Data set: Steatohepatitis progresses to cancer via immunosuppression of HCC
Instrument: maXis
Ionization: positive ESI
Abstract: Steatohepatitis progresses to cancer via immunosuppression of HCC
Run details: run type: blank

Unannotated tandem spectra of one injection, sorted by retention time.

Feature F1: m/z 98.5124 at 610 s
# Minor
81.9605
# Major
78.0006; 83.9970; 87.0063; 88.0044; 97.0094

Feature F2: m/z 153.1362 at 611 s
# Minor
105.0461; 106.0439; 111.0719; 111.9601; 112.0816; 125.1058; 135.0657
# Major
153.1383

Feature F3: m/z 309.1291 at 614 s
# Minor
115.0752; 122.0290; 123.0564; 134.9999; 156.0757; 186.8863; 190.1086; 211.0202; 213.1903; 236.9308; 238.1305; 252.0887; 266.9320; 291.2482; 292.2765; 307.1024
# Major
307.2096; 309.1303

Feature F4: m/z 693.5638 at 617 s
# Minor
84.0397; 99.0415; 145.1064; 184.0728; 291.9075; 354.2611; 519.2642; 551.5064; 563.2736; 587.3483; 588.2206; 597.3483; 623.3944; 633.4908; 654.2137; 690.5322; 691.5789
# Major
693.5670

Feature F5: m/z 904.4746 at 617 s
# Minor
146.0705; 146.9850; 234.0370; 249.9671; 268.0005; 285.0057; 303.9214; 313.2815; 380.0793; 526.3428; 600.5073; 602.2574; 754.5440
# Major
184.0741; 305.9787; 306.9787; 627.5363; 904.4856

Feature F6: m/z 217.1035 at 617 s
# Minor
102.9469; 129.0692; 133.9289; 135.9277; 174.9541; 176.9424; 192.9442; 195.0152; 199.0912
# Major
217.1034

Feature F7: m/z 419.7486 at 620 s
# Major
97.1014; 131.0044; 150.9807; 171.1416; 178.9984; 181.0286; 184.0713; 185.0011; 203.0303; 229.0348; 231.0120; 263.0559; 292.1182; 357.1674; 358.1673; 359.1655; 361.1649; 363.1640

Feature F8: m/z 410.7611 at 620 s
# Minor
132.9881; 181.0228; 185.0453; 295.1146; 313.2079; 331.1745; 331.2242; 349.2253; 356.1508; 361.2070; 370.8448; 371.7661; 385.2191; 408.3116
# Major
86.0966; 343.1944; 344.1951; 410.7610

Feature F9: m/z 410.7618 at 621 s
# Minor
81.0691; 150.9979; 156.1229; 156.9801; 184.0421; 184.0713; 331.2132; 359.1986
# Major
125.0010; 181.0215; 273.9913; 282.1702; 343.1912; 344.1998; 349.2272; 361.1705; 361.2015; 410.7589

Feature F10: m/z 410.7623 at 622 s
# Minor
86.0971; 124.9915; 136.9287; 150.1432; 216.9795; 221.1665; 331.2068; 345.2069; 368.0618; 369.2844; 380.2665; 388.2458
# Major
313.2059; 343.1948; 344.1966; 361.2060; 371.2793; 410.7597

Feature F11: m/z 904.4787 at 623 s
# Minor
168.9151; 246.9017; 267.9862; 479.3381; 693.5720; 713.3813; 802.5286; 805.5577; 863.1417; 865.5248; 883.4987; 884.4691; 902.4829; 902.5801
# Major
305.9789; 306.9822; 478.3321; 904.4819

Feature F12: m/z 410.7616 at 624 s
# Minor
111.1190; 164.0162; 184.0614; 194.0589; 206.9913; 214.9259; 221.0636; 253.1001; 267.6993; 331.2014; 344.2237; 350.8666; 353.1139; 362.1401; 362.2591
# Major
343.1927; 344.1924; 361.2062

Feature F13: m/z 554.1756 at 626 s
# Minor
95.0125; 224.0584; 227.0228; 266.9984; 283.0384; 286.0092; 297.0806; 356.0728; 373.1008
# Major
207.0315; 223.0639; 225.0423; 281.0520; 285.0061; 299.0641; 355.0714; 371.0996; 372.1020

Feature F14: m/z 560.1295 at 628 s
# Minor
224.0594; 226.0421; 226.0674; 285.0067; 286.0071; 287.9666; 288.0074; 299.0849; 300.0599; 302.0586; 371.0909; 372.0986; 375.1019; 393.1907
# Major
225.0589; 373.0936; 374.0981; 560.1313

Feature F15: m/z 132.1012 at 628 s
# Minor
78.9987; 83.9979; 88.0040; 93.0022; 98.0077; 100.0130; 100.0279; 112.0194; 112.9227; 120.9757; 121.9678; 128.9608
# Major
86.1005; 89.0025; 97.0087; 109.0268; 111.0216; 132.1039

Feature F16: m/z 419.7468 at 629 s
# Major
85.0992; 86.0991; 124.9987; 136.9994; 153.0193; 163.0132; 174.9877; 184.0724; 189.0040; 193.0309; 203.0235; 241.0435; 358.1756; 359.1544; 361.1695; 363.1663; 365.1677; 371.7779

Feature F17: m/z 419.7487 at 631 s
# Major
95.0897; 125.0015; 152.9890; 163.0164; 176.9960; 181.0464; 184.0715; 185.0082; 191.0143; 205.0306; 211.0207; 229.0372; 337.7773; 358.1631; 359.1781; 361.1617; 364.6751; 376.1799

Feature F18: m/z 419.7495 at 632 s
# Major
86.0951; 124.9990; 157.0141; 163.0128; 171.1421; 181.0295; 184.0729; 205.0180; 227.0111; 229.0444; 251.0342; 265.0443; 319.1243; 337.2151; 358.1715; 359.1641; 361.1675; 389.2473

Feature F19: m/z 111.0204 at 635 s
# Minor
83.9964; 87.0058; 89.0044; 99.9378; 100.0340; 102.9567; 105.9119; 108.0198; 109.1183
# Major
78.0000; 79.0008; 88.0029; 93.0034; 96.0115; 97.0097; 98.0084; 100.0131; 106.0147

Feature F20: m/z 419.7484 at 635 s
# Major
125.0003; 147.0845; 184.0719; 189.0065; 201.0021; 203.0240; 209.0105; 209.0672; 225.0211; 231.0661; 269.0066; 358.1681; 361.1648; 363.1623; 378.7474; 399.3835; 399.7836; 416.2618

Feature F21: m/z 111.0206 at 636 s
# Minor
79.0016; 83.9981; 86.9888; 96.0071; 100.0317; 101.1112; 106.0827; 109.0592; 109.0748; 111.0190
# Major
87.0065; 88.0064; 88.0228; 89.0011; 97.0097; 100.0117; 106.0145; 109.0215

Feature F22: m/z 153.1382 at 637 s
# Minor
126.0672; 133.9271
# Major
153.1360

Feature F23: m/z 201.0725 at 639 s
# Minor
150.9573; 158.9561; 159.9654; 177.9612; 183.9539; 187.8895
# Major
201.0724

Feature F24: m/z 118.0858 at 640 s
# Minor
104.9384
# Major
118.0858

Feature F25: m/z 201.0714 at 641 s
# Minor
102.0944; 116.9709; 130.9401; 132.9692; 132.9855; 147.0776; 159.9705; 167.9772; 170.0983; 176.9877; 177.9576; 177.9772; 182.9589; 185.1186
# Major
201.0715

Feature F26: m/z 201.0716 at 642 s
# Minor
82.9398; 122.0588; 140.9635; 158.9599; 176.9725; 177.9539; 186.0622; 195.9905
# Major
201.0702

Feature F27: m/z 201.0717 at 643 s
# Minor
132.9896; 136.9527; 139.1079; 156.9606; 159.9709; 160.9166; 176.9765; 177.9814; 178.9812
# Major
201.0735

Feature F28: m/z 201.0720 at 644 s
# Minor
155.9719; 156.9814; 160.9107; 164.0538; 172.0969; 177.9533; 177.9739; 182.9594
# Major
201.0748

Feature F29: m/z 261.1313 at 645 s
# Minor
80.9463; 174.0863; 192.9636; 201.1284; 207.7635; 210.8727; 227.2036; 238.9996
# Major
261.1292

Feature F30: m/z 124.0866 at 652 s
# Minor
78.0344
# Major
124.0863

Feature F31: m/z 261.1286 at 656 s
# Minor
151.9814; 204.8651; 205.1157; 220.9474; 223.2513; 225.2279; 235.8883; 246.8846
# Major
261.1295

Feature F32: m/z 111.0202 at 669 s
# Major
88.0080; 97.0087; 99.0136; 106.0126; 107.0161

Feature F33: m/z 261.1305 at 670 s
# Minor
77.9274; 83.0218; 135.0049; 138.1012; 196.9964; 210.8818; 217.1057; 220.9920; 238.8802; 249.1298
# Major
261.1299

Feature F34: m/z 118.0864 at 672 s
# Minor
107.0240
# Major
118.0850

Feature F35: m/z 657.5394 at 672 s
# Minor
117.0917; 195.1011; 217.0790; 225.1938; 309.7141; 347.2508; 351.2084; 400.6603; 477.8122; 478.3403; 496.3077; 499.4360; 519.5236; 530.5112; 647.0272; 655.5870
# Major
655.5317; 657.5424

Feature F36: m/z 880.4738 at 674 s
# Minor
86.0975; 184.0713; 204.8924; 268.0003; 283.9969; 289.9875; 307.9820; 322.0183; 369.8090; 575.5038; 576.5157; 579.2682; 754.5343; 842.4910; 859.5098
# Major
305.9808; 306.9798; 880.4826

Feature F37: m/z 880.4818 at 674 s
# Minor
184.0738; 265.9870; 283.0187; 284.9955; 301.2657; 303.9866; 307.9792; 517.3994; 810.5966; 842.5103; 843.4927; 861.5818
# Major
268.0043; 283.9998; 305.9795; 306.9799; 859.4982; 880.4802

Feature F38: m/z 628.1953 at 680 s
# Minor
297.0824; 300.0663; 359.0276; 429.0861
# Major
207.0334; 223.0637; 225.0427; 266.9969; 281.0498; 285.0089; 299.0609; 355.0680; 356.0642; 357.0668; 371.1013; 372.1014; 373.0959; 445.1173

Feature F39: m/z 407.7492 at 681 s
# Minor
154.9941; 157.0045; 204.0281; 272.9721; 281.1034; 287.1277; 335.1648; 343.1817; 349.1870
# Major
169.0084; 184.0719; 221.0821; 225.0438; 334.1731; 337.1689; 339.1565; 352.1823; 405.2412

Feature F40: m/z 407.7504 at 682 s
# Major
86.0982; 149.1317; 184.0798; 187.0089; 191.0184; 195.0710; 199.0050; 217.0285; 238.9912; 244.9570; 267.0958; 334.1692; 335.1549; 337.1602; 338.1718; 352.1922; 370.8792; 396.7510

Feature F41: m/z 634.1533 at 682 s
# Major
223.0618; 224.0636; 225.0486; 226.0462; 227.0373; 287.0061; 301.0626; 356.0658; 357.0674; 358.0677; 359.0681; 360.0378; 371.0997; 372.0988; 373.0936; 374.0991; 375.0957; 634.1495

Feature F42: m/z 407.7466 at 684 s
# Major
138.9994; 183.0308; 184.0752; 185.0124; 221.0840; 269.0111; 277.1026; 300.1992; 331.1779; 334.1690; 337.1652; 338.1695; 339.1713; 340.1670; 350.6799; 364.8545; 405.3380; 407.7497

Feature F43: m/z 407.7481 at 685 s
# Minor
186.9994; 298.1324
# Major
86.0977; 124.9985; 153.0213; 163.0187; 174.9843; 185.0067; 189.0015; 239.0536; 269.2448; 335.1399; 335.1665; 337.1686; 338.1635; 339.1616; 374.2073; 407.7467

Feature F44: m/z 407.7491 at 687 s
# Major
86.0960; 102.0903; 129.9755; 163.0173; 177.0035; 181.0245; 185.0094; 213.0108; 267.0880; 279.0782; 329.1698; 334.1723; 335.1620; 337.1671; 338.1638; 339.1702; 354.1855; 407.7430

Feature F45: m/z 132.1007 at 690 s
# Minor
79.9982; 89.0012; 91.0089; 100.0139; 113.0176
# Major
78.9980; 84.9929; 86.0751; 86.0975; 88.0048; 97.0092; 97.0338; 97.9976; 109.0200; 111.0200; 120.0243; 121.9654; 132.0998

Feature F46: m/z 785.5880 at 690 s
# Minor
86.0976; 124.9988; 146.9803; 185.0759; 502.3343; 598.4919; 599.4936; 649.5156; 722.4818; 723.4858; 781.5544; 783.5715; 785.5905
# Major
184.0725; 782.5673

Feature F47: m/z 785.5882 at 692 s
# Minor
86.0974; 125.0003; 146.9804; 185.0762; 598.4904; 599.4860; 722.4872; 781.5543; 783.5732; 785.5911
# Major
184.0727; 782.5696

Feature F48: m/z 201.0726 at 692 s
# Minor
116.9742; 118.9616; 128.0604; 153.9539; 161.9641; 169.9374; 177.9680; 182.9559; 188.9584
# Major
201.0713

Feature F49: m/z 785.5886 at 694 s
# Minor
86.0971; 124.9989; 146.9813; 185.0757; 502.3304; 598.4844; 599.4920; 722.4839; 781.5540; 783.5704
# Major
184.0724; 782.5652; 785.5872

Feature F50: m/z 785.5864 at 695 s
# Minor
125.0000; 146.9817; 185.0755; 502.3247; 598.4956; 781.5548; 783.5719
# Major
184.0724; 782.5659; 785.5875

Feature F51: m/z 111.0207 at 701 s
# Major
77.9982; 78.9977; 79.9976; 83.9978; 88.0056; 97.0097; 100.0127; 106.0157

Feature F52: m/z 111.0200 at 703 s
# Minor
93.9973; 100.0103; 111.0192
# Major
79.0018; 89.0027; 91.0543; 93.0056; 97.0098; 98.0010; 106.0144; 107.0105

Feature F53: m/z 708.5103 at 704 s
# Minor
365.1975; 439.2043; 440.2138; 496.2658; 552.3398; 579.9792; 664.4483; 692.5911; 705.5774
# Major
184.0716; 379.3152; 495.2653; 551.3287; 607.3817; 663.4457; 691.6151; 706.5352; 708.5121

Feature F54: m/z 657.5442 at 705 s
# Minor
135.0042; 137.1310; 157.1078; 221.1426; 247.1627; 261.0636; 262.9687; 299.2591; 364.2534; 588.5246; 589.5378; 619.5545; 654.4388; 654.5203; 654.6536; 654.7527
# Major
655.5284; 657.5439

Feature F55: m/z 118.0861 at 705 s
# Minor
116.9728; 117.0748; 118.1818; 118.5314
# Major
118.0855

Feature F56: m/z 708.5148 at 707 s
# Minor
185.0755; 364.2289; 379.3130; 383.1353; 551.3417; 552.3345; 607.3913; 608.3851; 691.6017; 692.5969; 705.5392; 705.5978; 706.5343
# Major
184.0736; 439.2013; 495.2645; 663.4551; 708.5113

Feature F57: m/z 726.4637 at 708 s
# Minor
124.9990; 140.0661; 313.2804; 363.2916; 439.2012; 492.7688; 495.2708; 496.2697; 551.3420; 607.3848; 664.4518; 687.4439; 688.4442; 703.4594; 724.5146
# Major
184.0733; 685.4374; 686.4391

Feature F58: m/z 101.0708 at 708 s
# Minor
98.0082
# Major
101.0709

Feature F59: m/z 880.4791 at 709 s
# Minor
246.9120; 275.9733; 279.2264; 283.9991; 289.9823; 293.9827; 306.9774; 385.2770; 536.5029; 575.5021; 603.5439; 720.4778; 738.5482; 859.4882; 861.5159
# Major
217.1002; 305.9826; 880.4805

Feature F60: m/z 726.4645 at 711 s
# Minor
124.9997; 149.1309; 439.2054; 495.2627; 585.5052; 587.5489; 588.5422; 607.3941; 664.4624; 685.2930; 685.9363; 687.4385; 688.4348; 724.5070; 724.5597
# Major
184.0720; 685.4341; 686.4388
